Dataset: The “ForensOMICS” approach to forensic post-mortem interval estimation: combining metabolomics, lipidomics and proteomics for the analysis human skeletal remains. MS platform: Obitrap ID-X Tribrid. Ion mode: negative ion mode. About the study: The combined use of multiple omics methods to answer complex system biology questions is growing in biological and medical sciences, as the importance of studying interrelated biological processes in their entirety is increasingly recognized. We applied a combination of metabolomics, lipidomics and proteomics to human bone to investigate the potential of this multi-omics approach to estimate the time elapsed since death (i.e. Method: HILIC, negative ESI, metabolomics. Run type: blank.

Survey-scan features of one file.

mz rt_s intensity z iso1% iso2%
285.000 113 8.0e3 - - -
321.153 113 7.8e3 - - -
590.972 113 5.5e4 1 15 -
118.993 113 5.4e4 - - -
277.184 113 3.4e4 - - -
572.967 113 1.7e4 - - -
640.969 113 1.6e4 - - -
540.993 113 1.3e4 - - -
632.980 113 1.3e4 - - -
424.010 113 1.0e4 - - -
506.287 113 9.6e3 - - -
544.967 113 8.9e3 - - -
303.039 113 8.5e3 - - -
561.957 114 2.6e4 - - -
557.025 114 1.5e4 - - -
296.141 114 1.3e4 - - -
429.012 114 1.3e4 - - -
532.361 114 9.3e3 2 70 -
487.306 114 7.7e3 - - -
678.988 114 7.6e3 - - -
267.108 114 7.6e3 - - -
307.158 114 6.4e4 1 16 -
539.975 114 2.2e4 - - -
642.993 114 1.2e4 - - -
429.163 114 1.1e4 - - -
633.023 114 9.4e3 - - -
171.874 114 7.5e3 - - -
163.986 114 1.2e4 - - -
313.931 114 1.1e4 - - -
275.950 114 1.0e4 - - -
597.022 114 7.4e3 - - -
328.070 115 1.1e4 - - -
402.163 115 1.0e4 - - -
526.313 115 9.0e3 - - -
311.934 115 7.7e3 - - -
458.972 115 3.6e4 - - -
243.946 115 2.1e4 - - -
279.163 115 1.2e4 - - -
275.169 115 1.2e4 - - -
583.026 115 5.3e4 1 42 27
416.374 115 4.6e4 1 34 -
304.115 115 3.5e4 - - -
281.122 115 2.1e4 - - -
169.877 115 1.8e4 - - -
245.945 115 1.7e4 - - -
394.263 115 1.3e4 - - -
175.040 115 1.3e4 - - -
355.195 115 1.0e4 - - -
479.170 115 7.9e3 - - -
168.981 115 7.8e3 - - -
112.981 115 7.3e3 - - -
514.325 115 2.7e4 - - -
167.878 115 2.6e4 - - -
288.182 115 1.5e4 - - -
436.887 115 9.3e3 - - -
121.030 116 4.9e4 - - -
331.126 116 2.3e4 - - -
281.142 116 2.2e4 - - -
200.023 116 1.5e4 - - -
305.172 116 8.3e3 - - -
236.953 116 7.9e3 - - -
277.906 116 7.4e3 - - -
278.000 116 3.6e4 - - -
251.020 116 3.5e4 - - -
243.028 116 2.8e4 - - -
298.060 116 2.0e4 - - -
328.998 116 1.9e4 - - -
320.047 116 1.8e4 - - -
213.015 116 1.5e4 - - -
268.986 116 1.4e4 - - -
371.045 116 1.4e4 - - -
147.921 116 1.2e4 - - -
138.020 116 4.0e4 - - -
246.805 116 1.5e4 - - -
244.807 116 1.4e4 - - -
414.879 116 7.9e3 - - -
155.874 117 5.4e4 - - -
157.872 117 3.2e4 - - -
257.060 117 2.6e4 - - -
323.909 117 9.3e3 - - -
301.072 117 8.8e3 - - -
413.881 117 8.8e3 - - -
445.260 117 7.9e3 - - -
159.869 117 8.1e3 - - -
207.919 117 7.3e3 - - -
148.962 117 2.0e4 - - -
151.040 117 1.1e4 - - -
182.009 117 9.2e3 - - -
504.875 117 7.6e3 - - -
444.908 117 7.5e3 - - -
341.179 117 1.7e4 - - -
293.785 117 1.3e4 - - -
105.989 117 8.5e3 - - -
165.964 117 7.6e3 - - -
222.979 118 2.7e4 - - -
160.911 118 2.1e4 - - -
280.945 118 1.8e4 - - -
182.874 118 1.7e4 - - -
291.785 118 1.6e4 - - -
422.328 118 1.2e4 - - -
193.950 118 1.0e4 - - -
453.395 118 8.1e3 - - -
142.953 118 2.3e4 - - -
421.111 118 1.2e4 - - -
305.095 118 2.2e4 - - -
349.895 118 2.2e4 - - -
158.912 118 2.1e4 - - -
510.312 118 1.7e4 1 33 -
207.139 118 9.8e3 - - -
408.975 119 3.2e4 - - -
394.296 119 2.6e4 - - -
236.096 119 1.9e4 - - -
425.363 119 1.6e4 1 31 -
439.379 119 1.3e4 - - -
327.163 119 1.3e4 - - -
173.407 119 1.1e4 - - -
226.851 119 1.1e4 - - -
513.964 119 1.1e4 - - -
411.348 119 1.0e4 - - -
209.853 119 9.8e3 - - -
234.855 119 9.3e3 - - -
299.086 119 8.5e3 - - -
397.332 119 1.7e4 - - -
241.144 119 1.7e4 - - -
311.082 119 1.6e4 - - -
175.892 119 1.2e4 - - -
437.967 119 1.1e4 1 45 -
233.897 119 1.0e4 - - -
341.270 119 9.9e3 - - -
216.883 119 9.4e3 - - -
350.928 119 8.6e3 - - -
327.113 119 8.4e3 - - -
287.161 119 8.0e3 - - -
253.144 119 3.2e4 1 18 -
199.109 119 1.3e4 - - -
206.904 119 1.0e4 - - -
431.195 119 8.9e3 - - -
302.985 119 4.0e4 1 17 -
289.012 119 2.8e4 - - -
257.139 119 2.3e4 - - -
327.254 119 2.0e4 - - -
305.160 119 1.9e4 - - -
361.968 119 1.3e4 - - -
436.970 119 1.0e4 - - -
360.972 119 8.6e3 - - -
282.252 119 8.2e3 - - -
549.000 119 7.9e3 - - -
358.994 119 7.2e3 - - -
271.013 120 4.1e4 - - -
247.137 120 2.9e4 - - -
301.238 120 2.5e4 - - -
320.146 120 1.6e4 - - -
336.206 120 1.4e4 - - -
359.212 120 1.3e4 - - -
255.160 120 1.2e4 - - -
383.317 120 1.2e4 - - -
317.140 120 1.1e4 - - -
263.169 120 1.0e4 - - -
303.156 120 9.0e3 - - -
274.891 120 7.8e3 - - -
266.151 120 7.7e3 - - -
213.964 120 4.0e4 - - -
301.005 120 3.0e4 - - -
365.980 120 2.6e4 - - -
144.992 120 2.5e4 - - -
226.007 120 2.4e4 - - -
278.995 120 2.3e4 - - -
199.850 120 2.3e4 - - -
243.018 120 2.1e4 - - -
382.012 120 1.8e4 - - -
201.849 120 1.6e4 - - -
499.364 120 1.2e4 - - -
458.010 120 1.2e4 - - -
441.979 120 1.1e4 - - -
279.233 120 1.0e4 - - -
273.134 120 9.5e3 - - -
369.301 120 8.8e3 - - -
203.846 120 8.8e3 - - -
395.299 120 8.7e3 - - -
259.155 120 8.2e3 - - -
492.976 120 3.8e4 1 31 -
195.139 120 3.1e4 - - -
235.137 120 2.9e4 - - -
329.270 120 2.4e4 - - -
568.975 120 2.0e4 - - -
356.171 120 2.0e4 - - -
371.143 120 1.7e4 - - -
162.903 120 1.6e4 - - -
349.209 120 1.4e4 - - -
269.139 120 1.2e4 - - -
299.223 120 1.1e4 - - -
164.900 120 1.0e4 - - -
297.170 120 1.0e4 - - -
537.202 120 8.1e3 - - -
530.993 121 6.5e4 1 15 -
429.150 121 4.2e4 - - -
649.014 121 3.7e4 - - -
414.222 121 3.3e4 - - -
377.088 121 2.9e4 - - -
431.030 121 2.2e4 - - -
353.122 121 2.2e4 - - -
295.155 121 2.0e4 - - -
535.021 121 1.9e4 - - -
313.238 121 1.8e4 - - -
269.131 121 1.4e4 - - -
353.052 121 1.4e4 - - -
439.158 121 1.3e4 - - -
300.262 121 1.3e4 - - -
457.317 121 1.3e4 - - -
447.203 121 1.2e4 - - -
483.154 121 9.6e3 - - -
471.333 121 9.3e3 - - -
341.233 121 9.2e3 - - -
445.260 121 8.6e3 - - -
325.166 121 8.5e3 - - -
485.349 121 8.4e3 - - -
373.148 121 8.2e3 - - -
389.096 121 7.9e3 - - -
213.150 121 7.3e3 - - -
215.165 121 7.2e3 - - -
257.176 121 7.2e3 - - -
405.083 121 6.2e4 1 20 -
432.994 121 4.1e4 - - -
213.026 121 3.5e4 - - -
297.243 121 3.4e4 1 21 -
361.163 121 3.1e4 1 23 -
337.096 121 2.6e4 1 24 -
236.105 121 2.3e4 - - -
316.101 121 1.8e4 - - -
400.206 121 1.8e4 - - -
221.155 121 1.6e4 - - -
332.219 121 1.6e4 - - -
229.144 121 1.5e4 - - -
248.080 121 1.2e4 - - -
365.218 121 1.2e4 - - -
419.099 121 1.2e4 - - -
271.191 121 1.2e4 - - -
523.092 121 9.5e3 - - -
386.191 121 8.6e3 - - -
299.186 121 8.6e3 - - -
243.160 121 8.4e3 - - -
341.160 121 8.3e3 - - -
257.212 121 8.0e3 - - -
497.139 121 7.6e3 - - -
233.890 121 7.5e3 - - -
158.991 121 7.5e3 - - -
319.046 121 6.5e4 - - -
152.978 121 6.4e4 - - -
343.112 121 4.9e4 1 14 -
387.286 121 3.9e4 - - -
321.062 121 3.9e4 - - -
355.112 121 3.5e4 - - -
154.974 121 3.4e4 - - -
271.228 121 2.7e4 - - -
469.365 121 2.7e4 - - -
358.124 121 2.6e4 - - -
207.012 121 2.5e4 - - -
281.013 121 2.3e4 - - -
456.219 121 2.1e4 - - -
170.944 121 2.1e4 - - -
415.318 121 1.7e4 - - -
298.957 121 1.5e4 - - -
243.196 121 1.5e4 - - -
208.973 121 1.4e4 - - -
337.187 121 1.2e4 - - -
497.168 121 1.0e4 - - -
112.647 121 9.6e3 - - -
215.129 121 9.4e3 - - -
273.146 121 9.0e3 - - -
253.056 121 8.5e3 - - -
403.068 121 8.1e3 - - -
290.136 121 8.1e3 - - -
172.941 121 7.9e3 - - -
490.136 121 7.4e3 - - -
409.122 121 7.2e3 - - -
520.910 122 5.9e4 - - -
476.121 122 2.6e4 1 25 -
378.084 122 2.1e4 - - -
434.988 122 1.4e4 - - -
392.099 122 1.4e4 - - -
361.209 122 1.3e4 - - -
167.020 122 1.2e4 - - -
391.068 122 1.2e4 - - -
286.027 122 1.2e4 - - -
341.096 122 7.7e3 - - -
209.094 122 7.7e3 - - -
504.990 122 7.6e3 - - -
358.160 122 7.3e3 - - -
258.916 122 2.7e4 - - -
270.983 122 2.0e4 - - -
252.062 122 1.4e4 - - -
204.944 122 9.6e3 - - -
382.123 122 9.3e3 - - -
326.903 122 2.6e4 - - -
264.934 122 1.5e4 - - -
221.082 122 1.3e4 - - -
210.884 122 1.0e4 - - -
255.071 122 7.4e3 - - -
286.951 122 4.8e4 - - -
393.083 122 1.2e4 - - -
246.805 122 1.1e4 - - -
244.807 122 1.1e4 - - -
435.094 122 1.1e4 - - -
187.098 122 7.5e3 - - -
328.998 123 5.8e4 - - -
268.986 123 4.9e4 - - -
565.322 123 4.1e4 1 34 -
379.068 123 2.4e4 - - -
262.912 123 1.7e4 - - -
296.981 123 1.1e4 - - -
187.134 123 9.6e3 - - -
236.968 123 9.6e3 - - -
272.999 123 8.9e3 - - -
254.078 123 8.5e3 - - -
295.028 123 7.7e3 - - -
351.073 123 1.7e4 - - -
112.981 123 1.5e4 - - -
101.981 123 1.2e4 - - -
381.029 123 1.0e4 - - -
397.024 123 1.0e4 - - -
175.981 123 8.7e3 - - -
349.057 123 3.0e4 - - -
511.001 123 1.7e4 - - -
371.018 123 8.9e3 - - -
171.012 123 8.8e3 - - -
196.025 123 8.5e3 - - -
371.045 124 4.5e4 1 14 -
497.335 124 1.5e4 1 47 -
439.071 124 9.4e3 - - -
487.306 124 5.4e4 1 26 35
222.002 124 1.9e4 - - -
460.000 124 1.1e4 - - -
199.007 124 8.7e3 - - -
261.813 124 1.5e4 - - -
409.136 124 1.1e4 - - -
318.875 124 8.8e3 - - -
331.126 124 2.2e4 - - -
126.905 124 1.8e4 - - -
532.866 124 1.4e4 - - -
100.934 124 1.2e4 - - -
458.003 124 1.1e4 - - -
454.849 124 7.4e3 - - -
422.149 124 7.3e3 - - -
304.115 125 4.0e4 1 13 -
174.956 125 2.7e4 - - -
328.070 125 1.5e4 - - -
259.813 125 1.5e4 - - -
362.714 125 1.4e4 - - -
133.992 125 1.3e4 - - -
342.919 125 1.3e4 - - -
384.097 125 1.1e4 - - -
466.874 125 1.0e4 - - -
546.882 125 7.9e3 - - -
123.902 125 5.2e4 - - -
396.891 125 4.9e4 - - -
223.798 125 3.7e4 1 23 50
270.207 125 2.0e4 - - -
360.714 125 1.2e4 - - -
270.778 125 1.2e4 - - -
324.112 125 1.0e4 - - -
268.779 125 8.9e3 - - -
221.800 125 2.4e4 - - -
413.881 125 1.3e4 - - -
533.864 125 1.2e4 1 56 -
130.944 125 1.2e4 - - -
114.936 125 7.6e3 - - -
425.123 126 4.5e4 - - -
173.004 126 1.1e4 - - -
127.897 126 1.1e4 - - -
402.163 126 1.1e4 - - -
430.165 126 9.0e3 - - -
240.929 126 8.1e3 - - -
439.139 126 7.5e3 - - -
394.891 126 2.8e4 - - -
196.994 126 2.1e4 - - -
310.931 126 1.1e4 - - -
466.938 126 9.3e3 - - -
320.871 126 7.6e3 - - -
261.914 126 4.6e4 - - -
320.047 126 3.7e4 - - -
115.921 126 3.7e4 - - -
330.963 126 1.6e4 - - -
410.907 126 1.5e4 - - -
386.862 126 1.2e4 - - -
163.006 126 7.3e3 - - -
343.917 126 7.3e3 - - -
328.904 126 6.0e4 - - -
260.916 126 4.4e4 - - -
329.901 126 3.9e4 - - -
298.060 126 2.6e4 - - -
442.894 126 1.2e4 - - -
132.924 126 1.2e4 - - -
341.102 126 1.1e4 - - -
242.943 126 1.1e4 - - -
398.951 126 9.4e3 - - -
132.868 127 5.8e4 - - -
306.919 127 2.8e4 - - -
464.879 127 2.6e4 - - -
327.086 127 2.5e4 - - -
444.908 127 1.1e4 - - -
